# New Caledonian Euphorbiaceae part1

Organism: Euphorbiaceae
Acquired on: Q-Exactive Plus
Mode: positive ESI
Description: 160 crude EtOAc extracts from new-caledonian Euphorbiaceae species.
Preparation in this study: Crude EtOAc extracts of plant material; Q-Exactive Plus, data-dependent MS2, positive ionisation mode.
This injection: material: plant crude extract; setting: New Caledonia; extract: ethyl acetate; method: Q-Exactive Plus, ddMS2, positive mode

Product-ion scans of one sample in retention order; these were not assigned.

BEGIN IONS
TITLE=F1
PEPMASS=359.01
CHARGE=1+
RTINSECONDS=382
304.032 1
314.996 2
315.989 4
322.041 2
342.990 5
343.985 11
359.008 100
END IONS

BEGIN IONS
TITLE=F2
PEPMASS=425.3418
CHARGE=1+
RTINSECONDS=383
67.055 14
69.071 33
81.070 67
83.086 22
93.070 34
95.086 100
97.101 18
105.070 58
107.086 68
109.101 69
111.081 25
119.086 76
121.101 70
123.117 38
131.086 15
133.101 56
135.117 54
137.133 38
145.101 28
147.117 48
149.133 42
159.117 41
161.133 55
163.112 14
163.148 37
173.132 32
175.148 49
177.164 31
187.148 45
189.164 67
191.179 30
201.164 28
203.180 24
205.158 42
215.179 21
425.343 34
END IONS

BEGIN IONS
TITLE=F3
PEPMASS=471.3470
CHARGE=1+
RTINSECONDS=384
69.070 9
81.070 24
83.086 10
93.070 13
95.086 50
105.070 26
107.086 35
109.101 35
119.085 44
121.101 36
123.117 14
133.101 30
135.117 33
145.101 14
147.117 29
148.120 10
149.132 23
159.117 13
161.132 16
163.148 17
173.132 17
175.148 45
177.163 27
178.167 9
187.148 35
188.151 16
189.164 100
190.167 42
191.180 30
201.164 26
202.166 8
203.180 13
205.159 48
206.162 35
215.179 16
235.169 14
END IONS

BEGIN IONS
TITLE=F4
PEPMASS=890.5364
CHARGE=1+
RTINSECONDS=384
63.932 8
455.226 8
547.329 4
566.297 3
581.344 2
604.347 3
650.352 42
651.356 11
681.391 4
759.445 3
790.487 2
862.542 7
863.545 3
890.536 100
END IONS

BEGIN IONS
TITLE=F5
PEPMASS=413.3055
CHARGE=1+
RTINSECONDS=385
55.055 6
57.071 9
67.055 6
69.070 11
81.070 14
83.086 9
93.070 9
95.086 30
105.070 9
107.086 15
109.102 21
119.086 15
121.101 16
123.117 8
127.112 7
133.101 23
135.117 19
145.101 14
147.117 32
149.132 18
159.116 8
161.132 100
162.136 7
163.148 10
173.132 7
175.148 8
177.128 5
177.163 10
187.148 7
189.164 7
201.164 6
205.159 20
219.174 5
367.300 12
394.405 17
395.407 8
END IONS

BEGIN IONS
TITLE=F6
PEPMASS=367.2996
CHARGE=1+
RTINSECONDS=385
67.055 7
69.070 5
79.055 5
81.070 25
91.055 7
93.070 14
95.086 15
105.070 19
107.086 19
109.101 11
119.086 22
121.101 14
123.117 6
133.101 30
135.080 47
135.117 22
145.101 11
147.117 18
149.132 35
159.116 6
161.096 12
161.132 100
162.135 7
163.111 8
163.148 5
173.132 4
175.112 25
175.147 5
177.127 6
187.148 4
189.127 5
189.164 4
201.164 5
203.143 14
205.158 10
367.299 4
END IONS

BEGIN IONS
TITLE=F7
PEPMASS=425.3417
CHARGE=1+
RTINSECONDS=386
55.055 17
67.055 22
69.070 38
81.070 66
83.086 27
93.070 34
95.086 100
97.102 19
105.070 36
107.086 66
109.101 81
119.086 50
121.101 70
123.117 36
131.086 22
133.101 59
135.117 61
137.132 17
145.101 38
147.117 53
149.132 36
159.117 36
161.132 51
163.148 30
173.132 36
175.148 45
177.164 24
187.148 50
189.164 49
191.180 18
199.148 18
201.163 38
203.180 27
205.158 25
215.179 21
425.342 26
END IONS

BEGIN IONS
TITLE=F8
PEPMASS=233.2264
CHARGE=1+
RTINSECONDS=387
55.055 6
57.071 6
67.055 57
69.070 12
79.055 21
81.070 67
82.074 4
83.086 11
93.070 40
95.086 60
97.102 5
107.086 31
109.101 23
121.101 100
122.105 7
123.117 7
135.117 86
136.120 7
137.133 5
149.132 27
151.148 8
163.148 5
187.149 3
191.180 4
233.226 26
END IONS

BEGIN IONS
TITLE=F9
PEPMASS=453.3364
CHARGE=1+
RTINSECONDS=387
63.945 32
69.070 25
81.070 44
83.086 18
93.070 31
95.086 100
105.070 22
107.086 70
109.101 56
119.086 53
121.101 67
123.117 29
131.086 17
133.101 47
135.117 39
145.101 30
147.117 42
149.132 29
157.101 17
159.117 42
161.132 39
163.148 23
171.116 23
173.132 34
175.148 39
177.163 32
185.133 20
187.148 60
189.164 54
199.148 23
201.164 46
203.180 31
205.159 21
215.179 22
323.147 17
407.333 18
END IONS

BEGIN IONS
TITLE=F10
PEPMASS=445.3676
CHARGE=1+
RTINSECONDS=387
69.070 34
81.070 40
83.086 17
93.070 27
95.086 73
97.101 16
105.070 18
107.086 57
109.101 58
119.086 30
121.101 53
123.117 26
133.101 34
135.117 59
137.132 13
139.112 18
145.101 21
147.117 26
149.132 28
159.117 32
161.132 33
163.148 92
173.133 22
175.148 19
181.159 49
187.148 32
189.163 21
191.180 23
201.164 67
203.179 68
215.179 14
219.174 100
227.180 16
283.242 16
409.347 75
410.349 15
END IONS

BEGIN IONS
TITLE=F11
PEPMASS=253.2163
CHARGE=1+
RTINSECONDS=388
55.055 18
57.071 57
67.055 35
69.070 45
71.050 84
71.086 33
81.070 55
83.086 37
85.065 7
85.102 23
91.055 4
93.070 5
95.086 75
97.101 21
99.081 5
109.101 45
119.086 5
123.117 14
133.101 8
137.133 4
155.974 8
225.221 100
226.225 13
END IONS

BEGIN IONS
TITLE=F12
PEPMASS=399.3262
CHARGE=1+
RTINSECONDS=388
57.071 10
60.045 7
63.932 7
67.055 10
69.070 15
71.086 7
81.070 68
83.086 13
93.070 8
95.086 100
96.089 5
97.102 7
107.086 16
109.101 48
119.086 7
121.101 20
123.117 47
133.101 11
135.117 23
137.132 99
138.136 7
147.117 13
149.133 15
159.117 12
161.132 12
163.148 7
173.133 18
175.148 18
187.148 6
191.179 7
201.164 12
203.179 16
215.179 8
219.138 7
229.196 7
353.322 7
END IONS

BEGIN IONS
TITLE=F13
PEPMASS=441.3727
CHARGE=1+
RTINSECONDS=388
55.055 15
57.071 18
69.070 28
71.086 14
81.070 50
83.086 26
85.102 18
93.070 22
95.086 97
97.102 14
99.081 17
105.070 16
107.086 67
109.101 100
119.086 35
121.101 56
123.117 38
125.096 30
133.101 41
135.117 37
137.132 21
145.101 23
147.117 31
149.132 30
159.117 21
161.132 32
163.148 24
173.133 17
175.148 22
177.164 20
187.148 21
189.164 33
191.179 14
201.164 19
203.179 24
394.403 12
END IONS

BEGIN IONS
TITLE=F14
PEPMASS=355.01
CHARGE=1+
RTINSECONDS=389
291.042 1
302.035 2
305.021 1
311.995 4
320.045 6
321.049 1
339.990 14
340.993 2
355.014 100
END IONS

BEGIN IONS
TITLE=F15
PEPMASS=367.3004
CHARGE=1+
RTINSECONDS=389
63.899 10
67.055 8
79.055 7
81.070 19
91.055 12
93.070 20
95.086 23
105.070 27
107.086 23
109.101 20
119.086 24
121.101 24
123.117 13
133.101 29
135.080 8
135.117 26
145.101 18
147.117 100
148.120 7
149.132 24
159.117 16
161.132 56
163.112 7
163.148 7
173.132 10
175.148 12
187.148 10
189.164 12
201.163 8
205.159 8
215.179 8
227.180 6
229.195 9
231.174 7
271.205 6
367.300 16
END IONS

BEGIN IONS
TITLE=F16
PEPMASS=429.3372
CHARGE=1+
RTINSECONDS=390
69.070 9
81.070 21
83.086 9
85.065 14
93.070 14
95.086 29
105.070 11
107.086 29
109.101 21
119.086 24
121.101 28
123.117 12
131.085 16
133.101 28
135.117 20
145.101 17
147.117 34
149.132 20
159.117 28
161.132 17
163.112 10
163.148 12
173.132 39
175.148 15
177.127 9
187.148 39
189.163 11
191.143 9
201.164 16
205.158 18
215.179 10
219.175 11
231.175 9
311.294 100
393.316 10
411.327 9
END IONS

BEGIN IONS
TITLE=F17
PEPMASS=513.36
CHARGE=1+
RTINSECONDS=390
81.070 9
95.086 20
105.070 7
107.086 13
109.101 13
119.086 20
121.101 14
133.101 15
135.117 15
145.101 9
147.117 17
159.117 9
161.133 11
175.148 42
177.164 9
185.133 41
187.148 19
189.164 100
190.167 10
191.180 7
199.148 23
201.164 23
203.143 77
203.179 14
204.147 8
213.164 8
217.158 7
221.154 8
249.148 13
253.195 9
431.278 14
449.342 11
467.352 55
468.356 13
495.345 18
513.357 61
END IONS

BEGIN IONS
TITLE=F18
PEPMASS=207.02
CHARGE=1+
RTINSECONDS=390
115.964 100
133.975 28
184.002 3
END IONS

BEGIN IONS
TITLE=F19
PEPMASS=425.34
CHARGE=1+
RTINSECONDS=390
57.071 17
67.055 18
69.071 38
81.070 61
83.086 26
93.070 30
95.086 100
105.070 32
107.086 62
109.101 71
110.105 15
119.086 49
121.101 62
123.117 30
131.085 15
133.101 58
135.117 48
137.096 16
137.132 15
145.101 37
147.117 51
149.133 38
159.117 36
161.132 59
163.148 25
173.132 23
175.148 26
185.133 15
187.148 38
189.163 38
191.180 17
199.147 15
201.164 20
203.180 27
205.159 26
425.343 17
END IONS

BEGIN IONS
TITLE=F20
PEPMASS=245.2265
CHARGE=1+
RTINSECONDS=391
55.055 13
57.071 8
67.055 18
69.070 23
79.055 10
81.070 65
83.086 19
91.055 8
93.070 33
95.086 88
96.089 6
97.102 39
105.070 19
107.086 53
109.101 56
111.117 5
119.086 22
121.101 51
123.117 44
125.096 9
133.101 25
135.117 89
136.120 6
137.133 21
147.117 28
149.132 100
150.136 10
161.132 37
162.136 5
163.148 49
164.151 5
175.148 43
189.164 41
203.179 7
235.896 7
245.226 80
END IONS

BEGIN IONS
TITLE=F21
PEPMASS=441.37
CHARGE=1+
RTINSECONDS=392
55.055 15
57.071 17
63.976 23
69.071 35
81.070 64
83.086 19
93.070 27
95.086 100
97.102 17
99.081 34
105.070 18
107.086 55
109.101 93
119.086 38
121.101 60
123.117 48
133.101 43
135.117 50
137.132 25
145.101 16
147.117 37
149.132 39
159.117 24
161.132 47
163.148 64
173.133 20
175.148 34
177.164 22
187.148 23
189.164 34
191.180 28
201.164 26
203.180 26
205.158 13
215.180 15
217.195 18
END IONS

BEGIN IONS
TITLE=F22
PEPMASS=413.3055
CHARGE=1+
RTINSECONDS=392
55.055 17
57.071 18
67.055 17
69.071 50
81.070 52
83.086 35
93.070 37
95.086 92
99.044 20
107.086 62
109.101 100
119.086 32
121.101 82
123.117 26
127.112 28
133.101 50
135.117 58
137.132 30
145.101 42
147.117 85
149.132 38
159.117 36
161.132 51
171.116 20
173.132 35
175.148 31
177.164 56
187.148 28
199.148 19
201.164 27
203.179 35
217.122 19
239.179 23
241.195 19
255.211 18
301.216 24
END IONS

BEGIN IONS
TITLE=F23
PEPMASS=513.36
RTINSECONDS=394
69.071 23
81.070 41
83.086 23
93.070 24
95.086 82
105.070 20
107.086 48
109.102 61
119.086 39
121.101 74
123.117 20
133.102 39
135.117 41
137.132 18
145.101 20
147.117 36
149.132 25
159.117 19
161.133 24
163.149 27
171.117 18
173.133 19
175.148 49
177.164 55
185.132 41
187.148 39
189.164 70
199.148 31
201.164 44
203.144 37
203.180 19
205.159 14
213.164 17
467.352 30
481.327 14
513.358 100
END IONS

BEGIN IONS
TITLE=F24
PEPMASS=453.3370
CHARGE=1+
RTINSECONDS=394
69.071 33
81.070 58
83.086 27
93.070 38
95.086 100
105.070 45
107.086 69
109.102 71
119.086 73
121.102 68
123.117 37
133.101 57
135.117 63
145.101 38
147.117 52
149.133 38
159.117 60
161.132 54
163.148 32
171.117 22
173.133 42
175.148 80
177.164 38
185.133 33
187.148 64
189.164 66
199.149 20
201.164 44
203.143 20
213.164 24
215.180 20
219.174 20
311.237 51
407.333 34
435.328 29
453.336 25
END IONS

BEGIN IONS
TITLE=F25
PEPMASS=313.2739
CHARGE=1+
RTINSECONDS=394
55.055 10
57.034 32
57.071 100
67.055 16
69.071 17
71.086 77
81.070 25
83.086 22
85.102 50
89.060 6
93.070 3
95.086 37
97.102 12
103.076 5
107.086 6
109.102 22
123.117 8
218.868 5
257.248 3
313.276 12
END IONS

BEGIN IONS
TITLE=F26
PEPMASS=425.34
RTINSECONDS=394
57.071 12
69.071 29
81.070 54
83.086 24
93.070 31
95.086 100
97.102 18
105.070 34
107.086 69
109.102 98
119.086 54
121.101 70
123.117 40
133.101 41
135.117 62
137.133 17
145.101 20
147.117 40
149.133 54
159.117 22
161.132 36
163.148 33
173.133 18
175.148 36
177.163 21
187.148 24
189.164 40
191.180 26
201.164 17
203.143 40
203.179 16
205.158 18
213.163 13
217.194 12
235.168 13
425.341 18
END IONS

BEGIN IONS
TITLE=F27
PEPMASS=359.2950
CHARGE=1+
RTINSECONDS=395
69.071 15
81.070 26
83.086 17
85.065 25
93.070 16
95.086 68
105.070 10
107.086 38
109.101 100
113.096 11
119.086 19
121.101 48
123.117 21
127.112 41
133.101 38
135.117 26
137.096 13
137.133 10
145.101 12
147.117 26
149.132 15
159.117 16
161.133 21
163.148 15
173.133 21
175.148 11
177.164 12
187.148 17
189.164 26
201.164 10
203.179 20
213.164 13
215.179 13
229.195 25
231.174 14
341.284 10
END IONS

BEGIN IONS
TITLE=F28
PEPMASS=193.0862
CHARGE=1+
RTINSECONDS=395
105.070 2
115.054 4
117.070 2
133.065 2
137.060 15
143.049 2
144.057 2
145.065 2
147.080 12
160.052 10
162.068 2
163.076 2
165.091 26
166.094 2
175.075 51
176.079 4
178.062 13
193.086 100
END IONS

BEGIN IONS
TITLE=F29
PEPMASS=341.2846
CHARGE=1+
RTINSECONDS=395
63.931 14
69.071 16
81.070 34
83.086 17
85.065 28
93.070 30
95.086 100
105.070 20
107.086 70
109.101 56
119.086 34
121.101 87
123.117 30
133.101 46
135.117 44
137.096 14
137.133 13
145.101 18
147.117 40
149.133 21
159.117 26
161.132 36
163.148 31
171.117 13
173.132 27
175.148 25
177.163 14
187.148 27
189.164 77
201.164 19
203.180 35
213.164 19
215.179 13
227.179 18
323.273 24
341.286 22
END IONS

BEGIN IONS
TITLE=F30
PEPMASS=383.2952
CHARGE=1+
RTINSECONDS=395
63.970 16
67.055 19
69.071 22
79.055 13
81.070 43
83.086 15
93.070 33
95.086 65
105.070 54
107.086 55
109.102 67
119.086 100
121.101 60
123.117 17
131.086 19
133.101 57
135.117 79
137.133 14
145.101 35
147.117 41
149.133 20
157.101 15
159.117 43
161.133 91
171.117 15
173.133 31
175.148 25
177.128 16
185.133 15
187.148 22
199.148 18
201.164 16
213.163 16
325.253 22
365.284 35
383.293 23
END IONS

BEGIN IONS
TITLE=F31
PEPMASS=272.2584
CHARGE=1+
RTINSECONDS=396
55.055 34
57.071 54
62.061 3
63.979 9
67.055 13
69.070 100
70.074 4
71.086 30
72.045 7
72.081 5
79.055 5
81.070 24
83.086 89
85.102 15
86.060 9
93.070 13
95.086 23
97.065 12
97.102 68
100.076 16
107.086 16
109.101 14
111.081 12
111.117 20
114.091 13
121.101 16
123.117 8
125.096 8
125.133 4
128.107 5
129.018 9
135.117 13
149.132 8
163.148 5
212.237 5
254.248 5
END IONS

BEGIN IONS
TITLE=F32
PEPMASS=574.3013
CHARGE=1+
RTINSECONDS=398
137.060 4
163.075 5
175.075 4
217.122 7
235.133 21
236.136 4
245.117 3
263.128 100
264.131 25
END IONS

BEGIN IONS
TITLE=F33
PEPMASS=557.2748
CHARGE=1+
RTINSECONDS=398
89.060 17
133.086 5
137.059 4
163.075 8
175.075 5
179.070 3
217.122 9
235.133 28
263.127 100
264.130 11
END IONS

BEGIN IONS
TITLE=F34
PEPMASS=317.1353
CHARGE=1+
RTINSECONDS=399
69.070 6
93.070 5
95.086 6
124.873 5
135.082 5
317.135 100
END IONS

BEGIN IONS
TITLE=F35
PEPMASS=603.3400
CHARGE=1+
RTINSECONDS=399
137.060 4
163.075 6
175.076 3
217.122 9
235.133 20
236.136 5
245.117 5
263.128 100
264.131 23
END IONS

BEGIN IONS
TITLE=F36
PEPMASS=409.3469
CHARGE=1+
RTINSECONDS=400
69.070 10
81.070 16
83.086 6
91.055 8
93.070 9
95.086 32
105.070 14
107.086 21
109.101 23
119.086 22
121.101 22
123.117 9
133.101 31
135.117 18
137.132 4
145.101 6
147.117 28
149.133 12
159.117 6
161.132 15
163.112 3
163.148 9
173.133 7
175.148 11
177.128 4
177.164 13
187.148 14
189.164 100
190.167 9
191.179 7
201.164 8
203.179 20
205.158 4
215.179 4
219.175 4
409.348 7
END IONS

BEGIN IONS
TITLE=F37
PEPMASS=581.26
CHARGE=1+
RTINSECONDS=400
317.136 90
318.139 100
319.142 28
355.069 4
END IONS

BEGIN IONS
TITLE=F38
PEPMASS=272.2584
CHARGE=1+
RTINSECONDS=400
55.055 34
57.071 49
67.055 15
69.071 100
71.086 31
72.081 8
79.055 4
81.071 25
83.086 91
84.090 3
85.102 15
86.061 9
93.070 18
95.086 31
97.065 14
97.102 71
100.076 21
105.070 4
107.086 18
109.102 21
111.081 13
111.117 16
114.092 15
119.086 3
121.102 16
123.117 9
125.096 4
135.117 17
145.101 4
147.117 3
149.133 13
161.133 3
163.148 10
END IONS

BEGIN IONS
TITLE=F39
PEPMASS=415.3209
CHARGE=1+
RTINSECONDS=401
81.070 45
93.070 25
95.086 91
99.045 14
105.070 18
107.086 50
109.101 59
119.086 40
121.101 60
123.117 20
133.101 52
135.080 38
135.117 80
145.101 34
147.117 49
149.132 55
151.112 14
159.117 56
161.132 35
163.112 33
163.148 37
173.132 68
175.148 23
177.127 59
177.163 16
181.122 16
187.148 30
189.164 35
191.143 100
195.138 35
201.164 24
205.159 48
209.153 17
215.179 14
219.174 14
397.310 31
END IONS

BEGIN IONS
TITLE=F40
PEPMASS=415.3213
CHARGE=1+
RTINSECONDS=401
81.070 47
93.070 30
95.086 97
105.070 18
107.086 56
109.102 60
119.086 41
121.101 71
123.117 22
131.086 16
133.101 50
135.081 36
135.117 77
145.101 31
147.117 53
149.133 61
151.112 15
159.117 54
161.133 35
163.112 36
163.148 35
173.133 69
174.136 15
175.148 21
177.128 59
177.164 16
181.122 14
187.148 29
189.164 32
191.143 100
192.147 21
195.138 34
201.164 22
205.159 46
209.153 17
397.311 24
END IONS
